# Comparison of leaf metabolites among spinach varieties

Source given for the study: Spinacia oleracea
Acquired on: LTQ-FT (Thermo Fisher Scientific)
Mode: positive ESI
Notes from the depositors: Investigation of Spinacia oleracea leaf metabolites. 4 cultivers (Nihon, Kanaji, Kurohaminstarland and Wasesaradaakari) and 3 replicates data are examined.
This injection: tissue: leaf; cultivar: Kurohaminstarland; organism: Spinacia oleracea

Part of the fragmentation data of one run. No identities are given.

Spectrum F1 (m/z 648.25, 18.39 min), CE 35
	209.11 9
	244.20 5
	308.39 12
	387.88 11
	442.09 4
	450.27 5
	479.22 11
	487.36 11
	498.30 13
	541.21 5
	543.53 21
	568.11 10
	591.35 31
	616.24 12
	618.36 3
	629.40 100
	630.47 44

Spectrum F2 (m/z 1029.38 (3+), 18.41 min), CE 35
	935.47 15
	938.18 16
	952.05 17
	969.03 16
	969.68 25
	973.42 25
	975.62 58
	986.24 16
	992.18 16
	996.44 22
	997.18 16
	1002.61 64
	1006.51 15
	1008.46 100
	1009.13 83
	1014.71 73
	1349.87 23
	1407.83 24
	1431.96 17
	1460.23 21
	1462.63 25
	1463.51 20

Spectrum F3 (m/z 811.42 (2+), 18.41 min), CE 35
	666.40 20
	680.38 76
	681.38 5
	722.75 12
	723.41 5
	727.80 5
	736.72 100
	737.53 41
	788.45 24
	793.61 10
	794.49 4
	994.34 3
	995.27 3
	1065.34 5
	1066.54 7
	1164.54 9
	1165.53 22
	1166.49 8
	1221.72 3
	1222.56 8

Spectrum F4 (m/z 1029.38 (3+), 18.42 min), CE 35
	953.79 10
	968.66 15
	969.44 16
	972.38 13
	975.15 29
	981.04 11
	982.02 11
	992.96 10
	996.46 11
	998.68 12
	1002.11 37
	1002.95 14
	1005.24 11
	1008.27 100
	1010.56 11
	1014.25 24
	1346.16 10
	1349.38 22
	1430.89 15
	1433.92 10
	1459.69 10
	1462.17 14

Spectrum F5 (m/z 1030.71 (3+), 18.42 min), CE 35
	946.85 11
	952.75 15
	969.94 22
	976.23 49
	993.99 19
	996.62 14
	997.47 16
	999.70 31
	1001.62 11
	1002.71 22
	1003.57 17
	1008.52 24
	1009.26 100
	1015.29 25
	1350.38 11
	1351.12 11
	1407.81 12
	1408.63 13
	1433.03 13
	1460.05 11
	1462.77 12
	1463.60 31

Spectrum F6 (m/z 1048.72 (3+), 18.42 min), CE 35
	975.70 10
	984.87 7
	988.41 11
	989.19 8
	992.17 14
	994.20 13
	1000.60 7
	1002.99 7
	1008.78 16
	1011.71 15
	1014.85 12
	1015.79 7
	1017.29 8
	1018.01 30
	1021.15 7
	1021.91 20
	1023.80 45
	1027.56 100
	1033.46 21
	1034.18 13
	1436.13 14
	1460.14 9

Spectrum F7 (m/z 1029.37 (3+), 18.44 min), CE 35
	954.08 9
	966.71 8
	969.10 16
	969.80 8
	973.13 12
	975.51 28
	982.03 11
	996.42 19
	997.24 15
	999.67 17
	1000.90 9
	1002.53 23
	1003.29 10
	1008.02 9
	1008.65 100
	1011.18 13
	1014.78 51
	1350.30 13
	1351.11 12
	1378.56 11
	1432.08 8
	1462.55 26

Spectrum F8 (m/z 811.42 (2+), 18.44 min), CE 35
	665.92 9
	666.57 13
	680.24 65
	680.99 18
	722.81 17
	723.55 4
	727.77 4
	736.72 100
	737.36 41
	737.97 5
	788.35 20
	789.15 4
	793.74 10
	794.55 5
	994.45 4
	995.49 6
	1066.44 9
	1164.63 10
	1165.53 23
	1166.56 5
	1221.57 4
	1222.50 9

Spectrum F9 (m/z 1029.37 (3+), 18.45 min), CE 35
	953.99 20
	960.46 9
	968.89 13
	972.03 13
	972.77 10
	975.13 49
	980.98 12
	989.92 12
	996.53 12
	999.01 24
	1002.37 63
	1005.65 9
	1008.23 100
	1011.57 10
	1014.30 55
	1343.15 12
	1349.45 10
	1350.11 9
	1407.26 16
	1431.00 13
	1458.92 9
	1462.29 25

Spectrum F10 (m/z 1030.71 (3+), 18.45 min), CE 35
	952.52 18
	964.68 9
	969.48 10
	970.37 21
	973.54 10
	975.57 18
	976.43 53
	991.37 9
	994.23 9
	997.11 13
	997.94 9
	999.35 16
	1003.08 44
	1008.99 100
	1009.90 20
	1015.15 41
	1350.30 9
	1351.05 11
	1380.08 10
	1408.09 16
	1409.01 13
	1463.58 20

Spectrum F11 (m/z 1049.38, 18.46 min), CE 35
	941.23 28
	980.08 32
	983.42 21
	986.94 32
	988.67 41
	992.62 34
	994.53 62
	1009.27 29
	1011.85 29
	1012.79 41
	1014.27 36
	1015.41 46
	1016.20 23
	1017.92 49
	1018.60 42
	1021.62 60
	1022.45 22
	1023.78 100
	1027.67 87
	1028.28 65
	1030.88 25
	1033.98 76

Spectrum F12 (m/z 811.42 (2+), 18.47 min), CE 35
	666.28 12
	667.01 4
	680.19 48
	680.95 18
	723.07 14
	728.08 3
	736.74 100
	737.52 45
	788.48 23
	793.53 7
	794.37 5
	995.44 3
	1065.39 4
	1066.53 8
	1164.82 11
	1165.59 16
	1166.59 7
	1222.58 8

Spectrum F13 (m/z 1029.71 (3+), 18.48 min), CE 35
	938.43 14
	951.96 17
	963.66 15
	969.49 33
	972.96 16
	975.36 43
	978.94 20
	991.67 15
	996.08 16
	1000.40 25
	1002.00 23
	1002.62 50
	1005.13 16
	1008.24 100
	1009.21 20
	1011.64 24
	1014.55 50
	1406.98 13
	1407.78 14
	1431.39 17
	1459.45 15
	1462.55 28

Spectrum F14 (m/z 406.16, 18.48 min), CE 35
	259.13 100
	277.07 6
	388.16 13

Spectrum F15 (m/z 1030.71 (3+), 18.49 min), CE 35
	932.63 16
	949.39 18
	952.35 17
	956.66 18
	966.51 23
	969.37 19
	976.16 88
	988.39 16
	993.80 17
	997.44 23
	1002.94 53
	1003.65 20
	1008.99 100
	1009.83 17
	1012.20 24
	1014.82 43
	1015.51 35
	1408.77 16
	1432.08 23
	1461.24 22
	1463.43 29
	1473.13 22

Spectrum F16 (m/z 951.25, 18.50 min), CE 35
	443.25 15
	507.08 22
	627.33 21
	631.02 7
	641.39 31
	735.23 23
	771.37 14
	821.29 54
	889.40 27
	919.22 27
	924.74 100

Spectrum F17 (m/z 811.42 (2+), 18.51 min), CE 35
	666.15 10
	679.77 11
	680.46 39
	722.73 9
	727.71 3
	736.86 100
	788.21 11
	788.84 6
	793.66 7
	1066.56 4
	1164.47 7
	1165.53 13
	1166.51 5
	1222.49 6

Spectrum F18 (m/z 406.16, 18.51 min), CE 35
	259.09 100
	277.05 7
	388.06 15

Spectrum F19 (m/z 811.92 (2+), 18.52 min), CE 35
	666.57 16
	667.45 4
	680.17 27
	680.92 49
	722.76 5
	723.49 18
	728.50 6
	736.79 51
	737.51 100
	788.77 22
	789.47 7
	794.18 14
	802.38 3
	1065.60 3
	1066.51 6
	1067.50 5
	1164.39 6
	1165.46 14
	1166.49 17
	1167.57 4
	1222.52 5
	1223.60 9

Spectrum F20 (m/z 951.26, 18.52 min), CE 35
	359.07 99
	483.58 94
	521.20 100
	740.74 94
	907.64 85

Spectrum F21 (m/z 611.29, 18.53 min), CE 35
	195.19 11
	196.14 8
	236.15 6
	365.13 6
	366.19 8
	367.17 13
	368.06 6
	369.12 9
	370.27 11
	397.27 39
	398.24 67
	399.22 85
	437.05 6
	438.15 11
	448.32 27
	449.27 75
	450.20 100
	562.31 4
	578.26 6
	579.22 39
	593.23 14
	594.26 7

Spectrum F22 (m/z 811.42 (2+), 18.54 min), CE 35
	665.82 4
	666.46 10
	680.29 51
	681.08 12
	722.94 16
	728.00 4
	736.75 100
	737.46 28
	788.55 17
	793.58 10
	995.32 4
	1065.45 5
	1066.52 6
	1164.48 7
	1165.47 17
	1166.55 7
	1222.55 6
	1223.54 3

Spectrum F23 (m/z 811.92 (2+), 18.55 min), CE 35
	666.26 7
	666.87 11
	667.49 4
	680.23 29
	680.95 63
	723.26 21
	728.28 7
	736.89 71
	737.54 100
	789.08 31
	793.74 7
	794.42 9
	995.52 5
	1065.42 5
	1066.48 6
	1067.59 9
	1164.68 8
	1165.64 13
	1166.54 17
	1221.67 5
	1222.60 5
	1223.60 9

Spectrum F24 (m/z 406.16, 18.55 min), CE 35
	259.12 100
	277.11 8
	388.14 13

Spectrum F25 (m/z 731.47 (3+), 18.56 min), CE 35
	229.28 7
	553.36 6
	666.52 6
	693.31 19
	699.18 11
	709.65 6
	790.35 8
	793.72 8
	795.51 6
	799.40 47
	806.08 11
	822.72 6
	824.70 6
	826.38 39
	828.39 27
	831.85 100
	832.82 8
	838.47 12
	873.34 7
	945.95 6
	950.57 8
	1002.47 5

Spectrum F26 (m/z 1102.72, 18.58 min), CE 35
	339.11 9
	372.11 4
	485.38 28
	486.40 13
	505.36 4
	607.38 3
	608.42 5
	632.52 4
	647.26 13
	648.39 30
	665.36 79
	666.36 100
	730.38 5
	834.82 5
	891.58 4
	892.29 9
	893.36 17
	971.51 9
	989.39 8
	1044.22 30
	1044.86 8
	1084.52 47

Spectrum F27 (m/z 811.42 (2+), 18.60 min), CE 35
	666.41 23
	680.24 54
	680.98 19
	722.93 19
	727.71 4
	736.78 100
	737.45 32
	788.51 25
	793.12 5
	793.92 10
	801.99 4
	995.51 4
	1065.53 5
	1066.42 8
	1164.54 9
	1165.52 19
	1166.61 7
	1221.65 5
	1222.57 7
	1223.55 4

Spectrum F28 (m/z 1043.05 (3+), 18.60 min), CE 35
	964.12 26
	970.20 27
	984.66 21
	986.95 21
	988.77 21
	989.56 20
	994.19 20
	995.34 26
	1003.53 32
	1006.46 28
	1009.07 81
	1012.80 44
	1017.86 20
	1018.54 100
	1022.05 24
	1025.83 21
	1028.14 72
	1028.81 20
	1427.95 28
	1451.86 22
	1480.73 23
	1482.95 56

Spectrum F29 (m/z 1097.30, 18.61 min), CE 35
	542.55 15
	586.46 39
	837.31 76
	968.73 48
	1011.48 25
	1043.10 99
	1074.41 56
	1076.75 65
	1080.77 100

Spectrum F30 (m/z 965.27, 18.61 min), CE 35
	621.23 17
	761.18 33
	947.44 66
	953.63 100

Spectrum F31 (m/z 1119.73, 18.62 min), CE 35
	376.30 16
	451.10 26
	625.31 27
	655.01 6
	656.36 8
	787.22 100
	788.22 24
	817.34 10
	952.43 9
	957.06 23
	958.26 9
	969.56 17
	987.29 41
	1040.12 5
	1090.89 11
	1094.01 27
	1101.30 17

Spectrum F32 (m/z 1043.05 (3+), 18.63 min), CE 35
	913.88 23
	952.44 35
	983.34 36
	986.10 27
	987.01 23
	989.27 35
	993.00 26
	1003.44 34
	1006.58 24
	1009.32 27
	1012.51 68
	1018.18 100
	1021.77 36
	1022.49 30
	1028.22 80
	1367.11 31
	1370.58 58
	1427.92 46
	1443.56 36
	1480.17 36
	1482.83 31
	1483.47 32

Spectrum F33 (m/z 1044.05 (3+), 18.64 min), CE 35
	964.21 32
	980.30 25
	981.39 24
	983.95 24
	987.24 33
	989.52 48
	995.88 28
	1003.54 25
	1009.47 71
	1012.56 44
	1013.19 38
	1018.52 85
	1019.15 59
	1022.49 31
	1023.18 36
	1028.57 100
	1428.32 34
	1429.37 28
	1465.80 25
	1474.89 32
	1480.93 40
	1483.45 29

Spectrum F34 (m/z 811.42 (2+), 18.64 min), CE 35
	665.81 6
	666.50 12
	680.16 59
	680.93 19
	722.82 13
	723.56 4
	727.75 5
	728.43 4
	736.74 100
	737.43 30
	788.49 28
	793.56 11
	794.45 3
	995.53 5
	1065.46 3
	1066.53 5
	1164.57 9
	1165.54 16
	1166.50 7
	1221.57 4
	1222.53 10
	1223.63 3

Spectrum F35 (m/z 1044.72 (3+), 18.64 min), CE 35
	964.50 18
	983.72 20
	987.67 19
	989.91 61
	1000.71 18
	1006.97 20
	1009.37 16
	1010.11 38
	1013.26 42
	1013.91 18
	1015.01 16
	1019.39 100
	1020.50 19
	1023.48 22
	1025.33 18
	1026.32 18
	1029.05 77
	1371.50 20
	1428.85 30
	1481.58 15
	1483.82 18
	1484.67 23

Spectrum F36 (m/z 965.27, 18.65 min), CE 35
	479.36 23
	524.72 100
	528.24 11
	593.23 32
	656.30 44
	670.73 48
	758.18 21
	761.11 66
	776.96 36
	815.54 17
	899.85 78
	929.70 61
	932.81 63
	937.15 52
	947.79 56

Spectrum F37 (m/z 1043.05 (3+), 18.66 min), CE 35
	945.48 17
	958.54 28
	964.21 20
	975.07 19
	980.25 15
	987.00 29
	989.33 41
	994.73 22
	997.59 15
	999.91 42
	1003.63 25
	1006.80 36
	1009.07 41
	1012.74 60
	1016.65 16
	1018.39 100
	1022.44 18
	1028.47 81
	1370.97 15
	1427.90 30
	1483.18 24
	1484.01 27

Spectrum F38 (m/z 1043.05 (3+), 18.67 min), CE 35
	964.00 19
	980.43 18
	981.11 22
	985.92 19
	988.93 32
	995.24 22
	996.97 27
	1003.07 23
	1006.15 22
	1009.00 45
	1012.15 33
	1018.28 100
	1022.24 34
	1027.96 54
	1370.17 41
	1417.56 20
	1427.77 52
	1445.39 20
	1451.75 22
	1480.47 23
	1482.39 21
	1483.02 56

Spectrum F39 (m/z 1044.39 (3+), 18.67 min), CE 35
	980.48 19
	981.37 17
	987.40 20
	989.37 45
	990.27 20
	996.05 18
	1004.06 19
	1006.13 23
	1009.79 45
	1013.16 24
	1019.07 100
	1022.82 24
	1025.27 19
	1026.30 26
	1028.56 22
	1029.24 35
	1333.83 18
	1363.03 18
	1371.23 18
	1428.77 35
	1472.79 16
	1483.84 25

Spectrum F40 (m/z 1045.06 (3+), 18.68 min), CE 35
	968.95 20
	980.66 26
	987.36 18
	988.18 33
	990.13 54
	1000.98 24
	1004.49 31
	1010.24 56
	1013.06 27
	1013.76 66
	1015.65 17
	1019.51 100
	1020.41 28
	1023.56 25
	1029.36 79
	1372.38 17
	1429.70 22
	1430.64 21
	1446.92 20
	1453.34 19
	1484.76 46
	1494.33 17

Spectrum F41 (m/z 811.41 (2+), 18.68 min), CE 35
	308.27 3
	666.35 20
	680.19 60
	680.87 16
	722.82 18
	723.57 4
	727.73 5
	736.75 100
	737.43 31
	788.41 25
	793.59 15
	802.03 4
	994.55 4
	995.51 4
	1065.42 6
	1066.57 7
	1164.47 10
	1165.52 22
	1166.59 10
	1221.47 4
	1222.52 10
	1223.56 5

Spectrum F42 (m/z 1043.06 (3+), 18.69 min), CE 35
	874.82 29
	930.78 33
	932.12 28
	964.39 36
	970.31 38
	983.32 30
	986.66 39
	989.45 82
	1003.91 43
	1008.16 35
	1009.42 42
	1012.67 33
	1015.36 32
	1018.69 100
	1022.47 76
	1024.53 30
	1025.96 54
	1028.67 95
	1370.49 37
	1417.95 37
	1428.41 44
	1483.10 48

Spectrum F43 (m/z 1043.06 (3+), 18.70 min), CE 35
	913.79 22
	967.66 29
	982.86 30
	986.68 38
	988.87 87
	990.94 19
	995.10 22
	1006.47 22
	1008.61 29
	1012.22 51
	1018.17 100
	1019.78 29
	1024.56 21
	1025.30 29
	1027.41 25
	1028.23 43
	1332.36 20
	1367.01 25
	1428.03 23
	1451.82 19
	1474.25 19
	1482.75 47

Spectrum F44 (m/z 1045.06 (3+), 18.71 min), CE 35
	964.86 19
	971.15 23
	978.72 19
	988.01 36
	990.27 61
	995.32 21
	996.45 26
	1004.12 23
	1004.94 23
	1007.35 22
	1010.37 57
	1013.33 45
	1019.39 100
	1020.20 34
	1023.70 25
	1029.62 87
	1286.68 18
	1372.26 33
	1429.01 27
	1430.01 41
	1454.10 23
	1484.86 46

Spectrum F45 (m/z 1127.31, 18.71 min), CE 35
	569.35 7
	736.30 5
	996.88 6
	998.42 4
	1041.55 13
	1043.16 14
	1064.76 24
	1065.69 9
	1068.44 100
	1099.72 5
	1109.19 13

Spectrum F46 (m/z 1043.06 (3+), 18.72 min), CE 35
	975.15 25
	986.88 29
	989.00 25
	1006.94 24
	1008.88 30
	1009.69 26
	1012.77 70
	1017.97 33
	1018.70 43
	1022.59 34
	1025.99 27
	1028.52 100
	1370.80 50
	1427.95 28
	1428.71 25
	1446.33 24
	1451.53 23
	1452.41 19
	1474.57 21
	1480.27 21
	1482.91 25
	1483.56 25

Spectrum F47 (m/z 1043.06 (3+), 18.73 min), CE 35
	934.83 19
	940.51 15
	946.31 19
	952.19 15
	986.42 23
	988.82 30
	994.77 27
	1008.79 30
	1012.43 37
	1018.16 100
	1022.17 30
	1024.08 20
	1025.38 38
	1027.75 14
	1028.38 36
	1313.95 14
	1363.42 14
	1370.12 15
	1427.77 32
	1454.45 19
	1473.39 15
	1482.67 49

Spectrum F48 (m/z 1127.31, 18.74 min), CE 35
	997.95 5
	1040.61 6
	1066.59 5
	1067.77 18
	1068.68 100
	1069.62 7
	1082.61 16
	1108.65 28
	1114.95 9

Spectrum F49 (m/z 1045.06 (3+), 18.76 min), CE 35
	964.63 30
	971.14 22
	987.62 22
	988.30 23
	989.64 24
	990.39 67
	1004.27 28
	1007.50 28
	1010.25 91
	1013.09 20
	1013.84 48
	1019.30 70
	1019.96 46
	1023.44 42
	1026.33 30
	1027.33 23
	1029.33 100
	1372.00 28
	1430.08 39
	1446.96 23
	1453.47 30
	1484.61 38

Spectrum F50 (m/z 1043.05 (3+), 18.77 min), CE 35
	958.29 34
	974.08 40
	979.71 33
	986.58 44
	989.17 100
	995.69 36
	1000.02 35
	1009.01 87
	1012.50 59
	1013.38 48
	1018.10 67
	1018.90 88
	1022.30 37
	1023.21 39
	1024.98 48
	1028.16 90
	1028.94 46
	1428.49 51
	1443.49 31
	1445.76 35
	1480.63 36
	1483.26 52

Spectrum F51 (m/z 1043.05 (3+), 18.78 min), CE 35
	969.86 62
	974.67 24
	982.47 45
	983.20 27
	986.71 32
	989.01 47
	999.76 26
	1003.63 25
	1006.15 58
	1008.81 39
	1012.07 85
	1012.77 25
	1016.39 20
	1017.54 37
	1018.25 100
	1025.38 52
	1027.89 80
	1298.26 19
	1427.71 44
	1451.89 32
	1474.54 23
	1480.27 26

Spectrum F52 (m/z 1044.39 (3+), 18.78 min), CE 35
	964.90 18
	981.13 15
	984.69 17
	989.50 41
	996.42 14
	1003.59 16
	1004.32 17
	1006.84 21
	1009.93 60
	1013.24 75
	1018.99 70
	1020.27 24
	1023.01 19
	1025.53 20
	1026.42 18
	1028.97 100
	1371.65 27
	1373.99 15
	1429.99 15
	1483.56 35
	1484.41 25
	1494.24 15

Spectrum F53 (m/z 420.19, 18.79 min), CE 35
	127.22 5
	133.11 8
	205.16 7
	216.94 7
	222.55 12
	223.20 57
	240.09 11
	240.96 22
	252.36 7
	253.02 7
	257.82 13
	258.79 75
	270.79 35
	277.04 10
	288.07 5
	293.06 5
	294.32 28
	295.06 100
	396.45 5
	401.75 15
	402.63 56
	411.33 7

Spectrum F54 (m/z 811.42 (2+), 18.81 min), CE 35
	666.17 16
	666.88 3
	680.18 49
	680.87 17
	722.77 10
	723.48 5
	727.95 5
	736.71 100
	737.43 24
	788.27 17
	788.97 5
	793.65 7
	994.21 3
	995.45 4
	1065.53 4
	1066.47 8
	1164.63 9
	1165.54 14
	1166.53 5
	1221.66 3
	1222.62 8

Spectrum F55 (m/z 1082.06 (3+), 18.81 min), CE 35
	990.83 25
	1007.15 23
	1009.28 34
	1012.68 58
	1018.18 31
	1018.91 67
	1021.69 50
	1025.34 50
	1027.25 58
	1028.02 35
	1034.29 22
	1037.67 60
	1043.43 22
	1044.20 24
	1052.71 27
	1056.59 30
	1058.33 23
	1061.24 27
	1063.71 36
	1066.78 100
	1428.31 38
	1485.91 34

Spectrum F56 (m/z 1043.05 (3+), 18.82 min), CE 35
	952.34 19
	958.01 20
	980.38 19
	983.26 30
	986.98 31
	988.97 50
	995.50 24
	1005.99 20
	1009.14 64
	1012.50 65
	1018.55 100
	1019.73 37
	1022.41 50
	1023.08 22
	1024.71 22
	1025.79 21
	1028.27 76
	1029.23 36
	1428.48 34
	1452.01 23
	1482.88 24
	1483.65 34

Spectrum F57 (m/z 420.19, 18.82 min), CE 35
	133.18 8
	223.03 50
	239.58 6
	240.56 18
	241.20 7
	253.15 5
	257.42 8
	258.09 10
	258.83 58
	270.70 23
	273.34 6
	287.90 6
	293.49 7
	294.19 8
	294.99 100
	354.70 6
	396.27 15
	399.23 7
	401.76 21
	402.67 35
	405.06 10
	411.05 9

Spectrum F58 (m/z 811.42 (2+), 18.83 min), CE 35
	666.25 18
	666.95 5
	680.22 59
	680.90 12
	722.74 17
	723.58 6
	727.82 4
	728.46 3
	736.71 100
	737.36 34
	737.98 5
	788.53 23
	793.54 11
	995.47 4
	1065.54 4
	1066.55 9
	1164.64 10
	1165.56 20
	1166.61 8
	1221.62 5
	1222.55 9

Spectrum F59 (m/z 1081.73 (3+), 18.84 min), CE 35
	993.38 27
	1000.13 30
	1002.67 38
	1008.75 30
	1012.46 62
	1018.44 85
	1022.23 25
	1025.28 66
	1027.50 100
	1028.42 32
	1034.34 33
	1036.18 28
	1037.45 71
	1043.49 25
	1044.11 42
	1050.68 30
	1061.20 38
	1063.82 25
	1064.57 26
	1066.92 61
	1485.42 29
	1538.36 47

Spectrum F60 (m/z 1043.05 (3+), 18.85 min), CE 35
	933.53 19
	970.09 29
	974.30 20
	986.83 26
	987.95 29
	989.15 53
	995.68 31
	997.52 30
	1005.90 23
	1007.13 22
	1009.39 33
	1012.22 45
	1013.17 43
	1017.79 20
	1018.53 100
	1022.75 21
	1025.85 24
	1028.05 52
	1028.72 36
	1427.82 26
	1458.07 25
	1483.87 59

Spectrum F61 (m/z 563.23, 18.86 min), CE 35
	307.21 6
	400.23 11
	400.88 13
	432.42 8
	441.07 6
	441.95 4
	466.64 5
	475.19 17
	475.95 7
	509.98 7
	511.24 5
	516.55 12
	519.04 5
	525.34 4
	531.57 10
	532.49 6
	533.55 100
	534.43 49
	542.59 13
	549.45 8
	553.20 9
	553.91 13

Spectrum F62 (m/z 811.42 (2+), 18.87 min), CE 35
	665.75 5
	666.49 11
	680.09 52
	680.93 16
	722.28 5
	723.02 14
	727.71 4
	736.68 100
	737.40 18
	788.16 18
	789.00 5
	793.58 9
	801.74 3
	994.44 4
	995.43 3
	1065.45 7
	1066.41 6
	1164.49 12
	1165.51 15
	1166.57 4
	1221.53 6
	1222.49 7

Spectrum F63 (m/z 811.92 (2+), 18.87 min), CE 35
	665.77 4
	666.69 16
	680.11 29
	680.93 56
	722.24 4
	723.26 21
	728.07 6
	728.88 6
	736.68 39
	737.31 100
	738.08 31
	788.98 30
	794.14 15
	1065.43 4
	1066.51 10
	1067.44 8
	1164.47 6
	1165.58 13
	1166.51 26
	1167.33 6
	1222.57 4
	1223.59 9
